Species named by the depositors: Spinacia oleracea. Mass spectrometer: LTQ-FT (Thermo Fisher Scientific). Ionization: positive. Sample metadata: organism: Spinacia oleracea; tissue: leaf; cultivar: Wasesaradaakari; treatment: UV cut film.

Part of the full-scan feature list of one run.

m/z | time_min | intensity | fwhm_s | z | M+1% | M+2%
425.271 | 18.21 | 1.2e4 | 7 | - | - | -
1105.671 | 18.21 | 1.2e4 | 14 | - | - | -
460.708 | 18.21 | 1.1e4 | 19 | - | - | -
921.400 | 18.21 | 1.1e4 | 16 | - | - | -
502.595 | 18.21 | 1.1e4 | 16 | - | - | -
309.998 | 18.24 | 1.1e4 | 14 | - | - | -
425.265 | 18.24 | 8.6e3 | 27 | - | - | -
691.062 | 18.27 | 1.8e4 | 27 | - | - | -
789.779 | 18.27 | 1.4e4 | 25 | - | - | -
1303.378 | 18.27 | 1.1e4 | 5 | - | - | -
1382.069 | 18.27 | 1.1e4 | 25 | - | - | -
425.277 | 18.27 | 1.1e4 | 12 | - | - | -
1111.883 | 18.27 | 9.6e3 | 7 | - | - | -
308.001 | 18.33 | 8.5e3 | 14 | - | - | -
552.845 | 18.36 | 1.2e4 | 12 | - | - | -
457.112 | 18.41 | 2.5e4 | 9 | - | - | -
309.998 | 18.41 | 9.9e3 | 11 | - | - | -
588.178 | 18.44 | 2.0e4 | 11 | - | - | -
686.039 | 18.44 | 1.9e4 | 13 | - | - | -
614.252 | 18.44 | 1.4e4 | 23 | - | - | -
1124.685 | 18.44 | 1.1e4 | 39 | - | - | -
249.206 | 18.44 | 8.2e3 | 39 | - | - | -
350.117 | 18.47 | 2.6e4 | 50 | - | - | -
614.238 | 18.47 | 2.1e4 | 13 | - | - | -
685.872 | 18.47 | 1.5e4 | 14 | 3 | 69 | -
440.149 | 18.47 | 1.3e4 | 8 | - | - | -
469.354 | 18.47 | 1.1e4 | 84 | - | - | -
377.042 | 18.50 | 2.9e4 | 135 | - | - | -
394.865 | 18.50 | 1.9e4 | 8 | - | - | -
502.551 | 18.50 | 1.6e4 | 11 | - | - | -
591.172 | 18.50 | 1.3e4 | 8 | - | - | -
514.906 | 18.50 | 1.3e4 | 6 | - | - | -
368.539 | 18.50 | 1.2e4 | 11 | - | - | -
588.463 | 18.50 | 1.0e4 | 9 | - | - | -
686.373 | 18.50 | 9.4e3 | 13 | - | - | -
685.705 | 18.50 | 9.3e3 | 8 | 2 | 114 | -
588.321 | 18.52 | 2.9e4 | 10 | - | - | -
394.882 | 18.52 | 2.6e4 | 14 | - | - | -
502.579 | 18.52 | 2.4e4 | 16 | - | - | -
425.257 | 18.52 | 2.3e4 | 14 | - | - | -
921.371 | 18.52 | 1.9e4 | 21 | - | - | -
541.282 | 18.52 | 1.9e4 | 16 | - | - | -
368.557 | 18.52 | 1.6e4 | 16 | - | - | -
341.159 | 18.52 | 1.5e4 | 9 | 3 | 65 | -
588.034 | 18.52 | 1.4e4 | 15 | - | - | -
332.485 | 18.52 | 1.3e4 | 8 | - | - | -
514.657 | 18.52 | 1.2e4 | 5 | - | - | -
359.735 | 18.52 | 9.9e3 | 43 | - | - | -
298.109 | 18.52 | 9.4e3 | 11 | - | - | -
215.840 | 18.52 | 8.5e3 | 22 | - | - | -
789.738 | 18.55 | 2.5e4 | 14 | - | - | -
691.001 | 18.55 | 2.4e4 | 9 | - | - | -
614.227 | 18.55 | 2.4e4 | 11 | - | - | -
332.151 | 18.55 | 2.2e4 | 8 | 3 | 76 | -
1105.616 | 18.55 | 2.1e4 | 14 | - | - | -
552.807 | 18.55 | 2.0e4 | 9 | - | - | -
1382.000 | 18.55 | 2.0e4 | 18 | - | - | -
502.567 | 18.55 | 1.9e4 | 12 | - | - | -
587.891 | 18.55 | 1.6e4 | 11 | - | - | -
425.250 | 18.55 | 1.6e4 | 12 | - | - | -
394.877 | 18.55 | 1.6e4 | 19 | - | - | -
460.687 | 18.55 | 1.5e4 | 12 | - | - | -
539.589 | 18.55 | 1.2e4 | 13 | - | - | -
269.800 | 18.55 | 1.1e4 | 11 | - | - | -
359.738 | 18.55 | 1.1e4 | 13 | - | - | -
269.806 | 18.55 | 1.0e4 | 14 | - | - | -
539.607 | 18.55 | 9.8e3 | 20 | - | - | -
368.552 | 18.55 | 9.2e3 | 19 | - | - | -
215.843 | 18.55 | 9.0e3 | 9 | - | - | -
346.161 | 18.55 | 9.0e3 | 6 | - | - | -
359.728 | 18.55 | 8.8e3 | 22 | - | - | -
269.803 | 18.55 | 8.8e3 | 15 | - | - | -
552.819 | 18.57 | 2.6e4 | 11 | - | - | -
394.872 | 18.57 | 1.6e4 | 11 | - | - | -
502.560 | 18.57 | 1.4e4 | 6 | - | - | -
425.246 | 18.57 | 1.2e4 | 14 | - | - | -
460.682 | 18.57 | 1.2e4 | 14 | - | - | -
368.547 | 18.57 | 1.1e4 | 12 | - | - | -
394.860 | 18.57 | 1.1e4 | 8 | - | - | -
425.234 | 18.57 | 1.1e4 | 6 | - | - | -
382.030 | 18.57 | 8.9e3 | 26 | - | - | -
951.263 | 18.63 | 1.6e4 | 6 | - | - | -
394.884 | 18.63 | 1.3e4 | 14 | - | - | -
425.260 | 18.63 | 1.3e4 | 8 | - | - | -
309.998 | 18.63 | 1.2e4 | 11 | - | - | -
818.273 | 18.65 | 2.0e4 | 16 | 1 | 38 | -
573.314 | 18.65 | 1.5e4 | 11 | - | - | -
801.246 | 18.65 | 1.5e4 | 19 | - | - | -
552.826 | 18.65 | 1.5e4 | 19 | - | - | -
804.294 | 18.65 | 1.2e4 | 6 | - | - | -
639.192 | 18.65 | 8.6e3 | 6 | - | - | -
350.117 | 18.68 | 2.3e4 | 6 | - | - | -
236.184 | 18.71 | 2.1e4 | 13 | - | - | -
700.360 | 18.76 | 1.1e4 | 7 | - | - | -
539.597 | 18.76 | 1.1e4 | 9 | - | - | -
699.860 | 18.79 | 2.7e4 | 7 | - | - | -
691.066 | 18.79 | 2.5e4 | 9 | - | - | -
699.609 | 18.79 | 2.2e4 | 7 | 2 | 102 | -
552.855 | 18.79 | 2.1e4 | 9 | - | - | -
786.793 | 18.79 | 1.7e4 | 7 | - | - | -
1382.070 | 18.79 | 1.6e4 | 15 | - | - | -
502.597 | 18.79 | 1.5e4 | 9 | - | - | -
425.276 | 18.79 | 1.5e4 | 13 | - | - | -
1105.672 | 18.79 | 1.5e4 | 20 | - | - | -
1127.314 | 18.79 | 1.5e4 | 7 | - | - | -
921.400 | 18.79 | 1.5e4 | 10 | - | - | -
394.898 | 18.79 | 1.4e4 | 17 | - | - | -
460.715 | 18.79 | 1.3e4 | 15 | - | - | -
269.801 | 18.79 | 1.1e4 | 42 | - | - | -
359.732 | 18.79 | 1.0e4 | 9 | - | - | -
1048.959 | 18.79 | 1.0e4 | 7 | - | - | -
215.842 | 18.79 | 1.0e4 | 9 | - | - | -
787.043 | 18.79 | 1.0e4 | 9 | - | - | -
368.571 | 18.79 | 9.1e3 | 15 | - | - | -
269.805 | 18.79 | 9.0e3 | 9 | - | - | -
1049.292 | 18.79 | 9.0e3 | 7 | - | - | -
179.868 | 18.79 | 8.6e3 | 12 | - | - | -
691.054 | 18.82 | 2.2e4 | 12 | - | - | -
826.360 | 18.82 | 2.1e4 | 7 | - | - | -
614.272 | 18.82 | 2.0e4 | 20 | - | - | -
552.847 | 18.82 | 1.9e4 | 19 | - | - | -
657.215 | 18.82 | 1.7e4 | 7 | - | - | -
309.998 | 18.82 | 8.2e3 | 7 | - | - | -
344.134 | 18.85 | 1.1e4 | 9 | - | - | -
551.353 | 18.88 | 1.2e4 | 12 | - | - | -
614.284 | 18.90 | 1.6e4 | 8 | - | - | -
635.144 | 18.90 | 1.2e4 | 7 | - | - | -
308.001 | 18.90 | 1.1e4 | 8 | - | - | -
812.419 | 18.90 | 1.1e4 | 15 | - | - | -
236.184 | 18.93 | 2.1e4 | 13 | - | - | -
381.036 | 18.93 | 8.3e3 | 7 | - | - | -
540.948 | 18.99 | 2.7e4 | 41 | - | - | -
819.220 | 18.99 | 2.1e4 | 7 | - | - | -
626.214 | 18.99 | 1.1e4 | 8 | - | - | -
394.892 | 18.99 | 1.0e4 | 8 | - | - | -
1120.732 | 18.99 | 9.9e3 | 31 | - | - | -
471.187 | 19.02 | 2.0e4 | 9 | 1 | 18 | -
249.206 | 19.02 | 9.2e3 | 35 | - | - | -
300.108 | 19.02 | 8.7e3 | 7 | - | - | -
1029.715 | 19.04 | 1.9e4 | 5 | - | - | -
1030.049 | 19.04 | 1.5e4 | 7 | - | - | -
614.247 | 19.04 | 1.2e4 | 11 | - | - | -
552.825 | 19.04 | 1.1e4 | 13 | - | - | -
309.998 | 19.04 | 1.1e4 | 7 | - | - | -
394.879 | 19.04 | 9.0e3 | 13 | - | - | -
236.184 | 19.07 | 2.2e4 | 25 | - | - | -
691.028 | 19.07 | 1.9e4 | 9 | - | - | -
406.165 | 19.07 | 1.8e4 | 33 | - | - | -
425.255 | 19.07 | 1.1e4 | 6 | - | - | -
266.233 | 19.11 | 8.2e3 | 26 | - | - | -
308.001 | 19.11 | 8.1e3 | 11 | - | - | -
473.202 | 19.14 | 1.3e4 | 16 | - | - | -
1140.659 | 19.20 | 1.1e4 | 31 | - | - | -
614.857 | 19.23 | 2.4e4 | 9 | 2 | 57 | -
614.257 | 19.23 | 1.9e4 | 21 | - | - | -
789.771 | 19.28 | 1.5e4 | 45 | - | - | -
662.543 | 19.28 | 1.3e4 | 25 | - | - | -
309.998 | 19.28 | 1.2e4 | 27 | - | - | -
593.697 | 19.31 | 2.7e4 | 8 | - | - | -
678.653 | 19.31 | 2.1e4 | 8 | - | - | -
614.271 | 19.31 | 2.0e4 | 18 | - | - | -
735.937 | 19.31 | 1.9e4 | 7 | 3 | 81 | -
736.047 | 19.31 | 1.5e4 | 12 | 3 | 121 | -
827.803 | 19.31 | 1.4e4 | 9 | 2 | 71 | -
1382.055 | 19.31 | 1.3e4 | 14 | - | - | -
817.421 | 19.31 | 1.2e4 | 8 | - | - | -
1049.056 | 19.31 | 1.2e4 | 5 | - | - | -
921.388 | 19.31 | 1.2e4 | 33 | - | - | -
602.401 | 19.31 | 1.1e4 | 13 | - | - | -
425.272 | 19.31 | 1.0e4 | 12 | - | - | -
460.711 | 19.31 | 1.0e4 | 12 | - | - | -
154.173 | 19.31 | 9.0e3 | 10 | - | - | -
539.605 | 19.31 | 8.4e3 | 12 | - | - | -
179.868 | 19.31 | 8.1e3 | 36 | - | - | -
678.510 | 19.34 | 2.7e4 | 9 | - | - | -
678.367 | 19.34 | 2.6e4 | 10 | - | - | -
350.117 | 19.34 | 2.2e4 | 13 | - | - | -
743.118 | 19.34 | 2.2e4 | 5 | - | - | -
827.926 | 19.34 | 2.1e4 | 8 | - | - | -
594.495 | 19.34 | 2.0e4 | 7 | - | - | -
593.947 | 19.34 | 1.7e4 | 7 | - | - | -
828.176 | 19.34 | 1.6e4 | 11 | - | - | -
425.261 | 19.34 | 1.5e4 | 12 | - | - | -
791.259 | 19.34 | 1.5e4 | 7 | - | - | -
662.743 | 19.34 | 1.5e4 | 10 | - | - | -
678.223 | 19.34 | 1.5e4 | 10 | - | - | -
460.699 | 19.34 | 1.5e4 | 18 | - | - | -
816.991 | 19.34 | 1.4e4 | 7 | - | - | -
662.644 | 19.34 | 1.3e4 | 10 | - | - | -
359.734 | 19.34 | 1.3e4 | 14 | - | - | -
215.842 | 19.34 | 1.3e4 | 8 | - | - | -
359.738 | 19.34 | 1.3e4 | 7 | - | - | -
269.803 | 19.34 | 1.3e4 | 16 | - | - | -
828.049 | 19.34 | 1.2e4 | 16 | - | - | -
539.591 | 19.34 | 1.2e4 | 12 | - | - | -
1043.294 | 19.34 | 1.1e4 | 7 | - | - | -
735.823 | 19.34 | 1.1e4 | 15 | - | - | -
215.843 | 19.34 | 1.0e4 | 10 | - | - | -
791.091 | 19.34 | 9.0e3 | 11 | 3 | 213 | -
269.805 | 19.34 | 8.4e3 | 10 | - | - | -
527.841 | 19.34 | 8.0e3 | 10 | - | - | -
803.226 | 19.37 | 2.2e4 | 7 | - | - | -
565.250 | 19.37 | 2.1e4 | 9 | - | - | -
965.281 | 19.37 | 2.1e4 | 5 | - | - | -
817.135 | 19.37 | 1.8e4 | 10 | - | - | -
1105.637 | 19.37 | 1.6e4 | 20 | - | - | -
502.582 | 19.37 | 1.5e4 | 12 | - | - | -
394.887 | 19.37 | 1.3e4 | 30 | - | - | -
1097.301 | 19.37 | 1.2e4 | 7 | - | - | -
595.097 | 19.37 | 1.2e4 | 9 | - | - | -
662.443 | 19.37 | 1.1e4 | 16 | - | - | -
593.570 | 19.37 | 1.0e4 | 10 | - | - | -
678.796 | 19.37 | 1.0e4 | 11 | - | - | -
420.187 | 19.40 | 1.8e4 | 6 | - | - | -
308.001 | 19.40 | 1.1e4 | 15 | - | - | -
665.230 | 19.40 | 1.1e4 | 7 | - | - | -
593.822 | 19.40 | 1.0e4 | 14 | - | - | -
249.206 | 19.40 | 8.8e3 | 29 | - | - | -
1081.395 | 19.43 | 1.7e4 | 8 | 3 | 154 | -
321.155 | 19.43 | 1.5e4 | 8 | - | - | -
833.238 | 19.43 | 8.9e3 | 8 | - | - | -
425.250 | 19.43 | 8.7e3 | 15 | - | - | -
695.277 | 19.46 | 2.0e4 | 8 | - | - | -
712.303 | 19.46 | 2.0e4 | 8 | - | - | -
425.202 | 19.46 | 1.7e4 | 8 | - | - | -
691.016 | 19.46 | 1.5e4 | 16 | - | - | -
552.812 | 19.46 | 1.4e4 | 13 | - | - | -
789.728 | 19.46 | 1.3e4 | 8 | - | - | -
394.869 | 19.46 | 1.2e4 | 16 | - | - | -
374.145 | 19.46 | 1.2e4 | 8 | - | - | -
460.676 | 19.46 | 1.1e4 | 11 | - | - | -
1105.600 | 19.46 | 9.5e3 | 13 | - | - | -
921.342 | 19.46 | 8.6e3 | 22 | - | - | -
460.694 | 19.50 | 1.1e4 | 7 | - | - | -
789.742 | 19.53 | 1.3e4 | 20 | - | - | -
540.948 | 19.56 | 2.7e4 | 22 | 3 | 50 | -
379.039 | 19.59 | 2.7e4 | 390 | - | - | -
350.117 | 19.59 | 2.5e4 | 9 | - | - | -
236.184 | 19.59 | 2.3e4 | 31 | - | - | -
388.213 | 19.59 | 1.4e4 | 7 | - | - | -
521.203 | 19.59 | 1.0e4 | 7 | - | - | -
302.124 | 19.62 | 1.5e4 | 7 | - | - | -
280.082 | 19.62 | 1.3e4 | 9 | - | - | -
670.367 | 19.62 | 1.1e4 | 11 | - | - | -
665.885 | 19.65 | 1.9e4 | 6 | - | - | -
732.371 | 19.65 | 1.7e4 | 9 | 2 | 54 | -
666.339 | 19.65 | 1.4e4 | 9 | - | - | -
610.811 | 19.65 | 9.6e3 | 6 | - | - | -
609.219 | 19.68 | 1.7e4 | 7 | - | - | -
732.271 | 19.68 | 1.3e4 | 9 | 2 | 126 | -
666.066 | 19.68 | 1.3e4 | 11 | - | - | -
491.177 | 19.68 | 1.3e4 | 11 | - | - | -
691.050 | 19.71 | 2.1e4 | 36 | - | - | -
666.158 | 19.71 | 1.6e4 | 18 | - | - | -
714.252 | 19.71 | 1.3e4 | 9 | - | - | -
813.635 | 19.71 | 1.1e4 | 18 | - | - | -
610.645 | 19.71 | 1.0e4 | 15 | - | - | -
666.430 | 19.71 | 8.9e3 | 7 | - | - | -
915.465 | 19.71 | 8.5e3 | 9 | - | - | -
864.331 | 19.71 | 8.2e3 | 9 | - | - | -
350.117 | 19.74 | 2.7e4 | 36 | 1 | 22 | -
732.674 | 19.74 | 2.3e4 | 13 | - | - | -
486.219 | 19.74 | 1.8e4 | 7 | - | - | -
813.858 | 19.74 | 1.8e4 | 15 | - | - | -
732.373 | 19.74 | 1.5e4 | 11 | 2 | 63 | -
732.571 | 19.74 | 1.4e4 | 22 | 2 | 52 | -
1001.997 | 19.74 | 9.7e3 | 7 | - | - | -
610.477 | 19.74 | 9.1e3 | 9 | - | - | -
819.221 | 19.77 | 1.9e4 | 9 | - | - | -
659.835 | 19.77 | 1.4e4 | 5 | - | - | -
339.108 | 19.77 | 9.1e3 | 9 | - | - | -
732.974 | 19.77 | 8.6e3 | 15 | - | - | -
539.596 | 19.77 | 8.1e3 | 20 | - | - | -
732.473 | 19.80 | 2.4e4 | 20 | - | - | -
1303.383 | 19.80 | 1.8e4 | 9 | - | - | -
536.198 | 19.80 | 1.3e4 | 9 | - | - | -
666.068 | 19.80 | 1.1e4 | 11 | - | - | -
381.036 | 19.80 | 1.0e4 | 51 | - | - | -
915.211 | 19.80 | 8.5e3 | 9 | - | - | -
394.884 | 19.83 | 1.9e4 | 26 | - | - | -
425.259 | 19.83 | 1.8e4 | 32 | - | - | -
813.969 | 19.83 | 1.7e4 | 19 | - | - | -
460.697 | 19.83 | 1.7e4 | 43 | - | - | -
368.558 | 19.83 | 1.2e4 | 28 | - | - | -
707.571 | 19.86 | 2.3e4 | 11 | - | - | -
964.029 | 19.86 | 2.1e4 | 9 | - | - | -
589.390 | 19.86 | 2.0e4 | 17 | - | - | -
552.842 | 19.89 | 2.7e4 | 11 | - | - | -
236.184 | 19.89 | 2.7e4 | 11 | - | - | -
706.869 | 19.89 | 2.5e4 | 11 | - | - | -
982.656 | 19.89 | 2.3e4 | 8 | 3 | 108 | -
827.167 | 19.89 | 2.1e4 | 8 | - | - | -
394.889 | 19.89 | 2.1e4 | 23 | - | - | -
921.383 | 19.89 | 2.0e4 | 34 | - | - | -
425.263 | 19.89 | 2.0e4 | 41 | - | - | -
502.581 | 19.89 | 1.7e4 | 47 | - | - | -
460.704 | 19.89 | 1.7e4 | 86 | - | - | -
1009.522 | 19.89 | 1.5e4 | 15 | - | - | -
786.294 | 19.89 | 1.4e4 | 10 | - | - | -
368.563 | 19.89 | 1.4e4 | 36 | - | - | -
649.167 | 19.89 | 1.1e4 | 25 | - | - | -
589.227 | 19.89 | 1.1e4 | 13 | - | - | -
308.001 | 19.89 | 8.5e3 | 30 | - | - | -
378.030 | 19.89 | 8.4e3 | 17 | - | - | -
325.196 | 19.89 | 8.3e3 | 17 | - | - | -
785.968 | 19.93 | 2.8e4 | 13 | - | - | -
552.817 | 19.93 | 2.8e4 | 15 | - | - | -
589.309 | 19.93 | 2.7e4 | 9 | 3 | 80 | -
643.338 | 19.93 | 2.6e4 | 7 | - | - | -
394.872 | 19.93 | 1.8e4 | 10 | - | - | -
883.334 | 19.93 | 1.6e4 | 15 | - | - | -
872.989 | 19.93 | 1.6e4 | 7 | - | - | -
785.991 | 19.93 | 1.2e4 | 11 | - | - | -
552.833 | 19.96 | 2.9e4 | 22 | - | - | -
884.089 | 19.96 | 2.7e4 | 13 | - | - | -
1009.670 | 19.96 | 2.7e4 | 9 | - | - | -
1009.953 | 19.96 | 2.4e4 | 13 | - | - | -
1382.037 | 19.96 | 2.4e4 | 39 | - | - | -
785.300 | 19.96 | 1.9e4 | 13 | 3 | 186 | -
585.539 | 19.96 | 1.4e4 | 8 | - | - | -
249.206 | 19.96 | 1.2e4 | 21 | - | - | -
1010.377 | 19.96 | 9.7e3 | 15 | - | - | -
706.870 | 19.99 | 2.9e4 | 8 | - | - | -
883.463 | 19.99 | 2.8e4 | 11 | 2 | 149 | -
643.247 | 19.99 | 2.6e4 | 13 | - | - | -
236.184 | 19.99 | 2.4e4 | 28 | - | - | -
1006.713 | 19.99 | 2.2e4 | 6 | - | - | -
1105.644 | 19.99 | 2.2e4 | 22 | - | - | -
614.245 | 19.99 | 2.1e4 | 23 | - | - | -
921.368 | 19.99 | 2.1e4 | 22 | - | - | -
552.823 | 19.99 | 2.1e4 | 23 | - | - | -
394.878 | 19.99 | 2.1e4 | 21 | - | - | -
502.577 | 19.99 | 1.9e4 | 24 | - | - | -
460.688 | 19.99 | 1.9e4 | 28 | - | - | -
502.568 | 19.99 | 1.9e4 | 27 | - | - | -
425.253 | 19.99 | 1.8e4 | 23 | - | - | -
649.251 | 19.99 | 1.7e4 | 15 | - | - | -
368.553 | 19.99 | 1.7e4 | 13 | - | - | -
1001.666 | 19.99 | 1.5e4 | 9 | - | - | -
269.800 | 19.99 | 1.5e4 | 23 | - | - | -
778.599 | 19.99 | 1.4e4 | 21 | - | - | -
359.733 | 19.99 | 1.4e4 | 23 | - | - | -
215.841 | 19.99 | 1.3e4 | 23 | - | - | -
309.998 | 19.99 | 1.2e4 | 30 | - | - | -
514.746 | 19.99 | 1.2e4 | 25 | 2 | 53 | -
1010.092 | 19.99 | 1.1e4 | 13 | - | - | -
1009.808 | 19.99 | 1.1e4 | 17 | - | - | -
607.204 | 19.99 | 1.0e4 | 23 | - | - | -
269.804 | 20.02 | 1.4e4 | 36 | - | - | -
394.895 | 20.02 | 1.1e4 | 24 | - | - | -
832.758 | 20.05 | 1.2e4 | 15 | - | - | -
707.184 | 20.08 | 1.6e4 | 14 | - | - | -
1111.320 | 20.08 | 1.0e4 | 8 | - | - | -
541.282 | 20.08 | 1.0e4 | 25 | - | - | -
971.623 | 20.12 | 1.6e4 | 13 | - | - | -
738.738 | 20.12 | 1.5e4 | 12 | - | - | -
706.180 | 20.12 | 1.3e4 | 13 | - | - | -
691.006 | 20.12 | 1.1e4 | 12 | - | - | -
708.090 | 20.12 | 1.0e4 | 23 | - | - | -
597.770 | 20.12 | 9.5e3 | 15 | - | - | -
1097.710 | 20.12 | 8.0e3 | 8 | - | - | -
764.718 | 20.15 | 2.8e4 | 10 | - | - | -
648.168 | 20.15 | 2.7e4 | 15 | - | - | -
812.711 | 20.15 | 2.6e4 | 10 | - | - | -
357.118 | 20.15 | 2.5e4 | 10 | - | - | -
812.611 | 20.15 | 2.5e4 | 8 | - | - | -
597.924 | 20.15 | 2.5e4 | 19 | - | - | -
739.102 | 20.15 | 2.0e4 | 8 | - | - | -
739.192 | 20.15 | 2.0e4 | 11 | - | - | -
739.010 | 20.15 | 1.9e4 | 10 | - | - | -
764.830 | 20.15 | 1.9e4 | 10 | - | - | -
988.975 | 20.15 | 1.6e4 | 8 | - | - | -
677.259 | 20.15 | 1.6e4 | 11 | - | - | -
965.395 | 20.15 | 1.3e4 | 10 | - | - | -
771.384 | 20.15 | 1.2e4 | 11 | - | - | -
706.230 | 20.15 | 1.1e4 | 6 | - | - | -
859.808 | 20.15 | 1.1e4 | 13 | 2 | 165 | -
1141.267 | 20.15 | 9.9e3 | 8 | - | - | -
382.030 | 20.15 | 8.4e3 | 82 | - | - | -
812.812 | 20.18 | 2.7e4 | 9 | - | - | -
860.183 | 20.18 | 2.7e4 | 9 | - | - | -
598.233 | 20.18 | 2.4e4 | 19 | - | - | -
812.509 | 20.18 | 2.3e4 | 8 | 2 | 74 | -
902.898 | 20.18 | 2.1e4 | 13 | - | - | -
598.310 | 20.18 | 2.0e4 | 9 | - | - | -
812.911 | 20.18 | 2.0e4 | 13 | - | - | -
860.057 | 20.18 | 1.7e4 | 13 | - | - | -
469.355 | 20.18 | 1.4e4 | 32 | - | - | -
864.001 | 20.18 | 1.2e4 | 13 | - | - | -
902.790 | 20.18 | 1.2e4 | 12 | - | - | -
862.887 | 20.18 | 8.7e3 | 13 | - | - | -
1109.425 | 20.18 | 8.1e3 | 13 | - | - | -
970.873 | 20.22 | 2.8e4 | 13 | 2 | 109 | -
777.601 | 20.22 | 2.4e4 | 15 | - | - | -
970.997 | 20.22 | 2.1e4 | 17 | 2 | 150 | -
597.847 | 20.22 | 2.0e4 | 13 | - | - | -
863.888 | 20.22 | 2.0e4 | 11 | - | - | -
598.156 | 20.22 | 1.8e4 | 11 | - | - | -
859.930 | 20.22 | 1.7e4 | 9 | 2 | 63 | -
776.698 | 20.22 | 1.6e4 | 11 | 1 | 77 | -
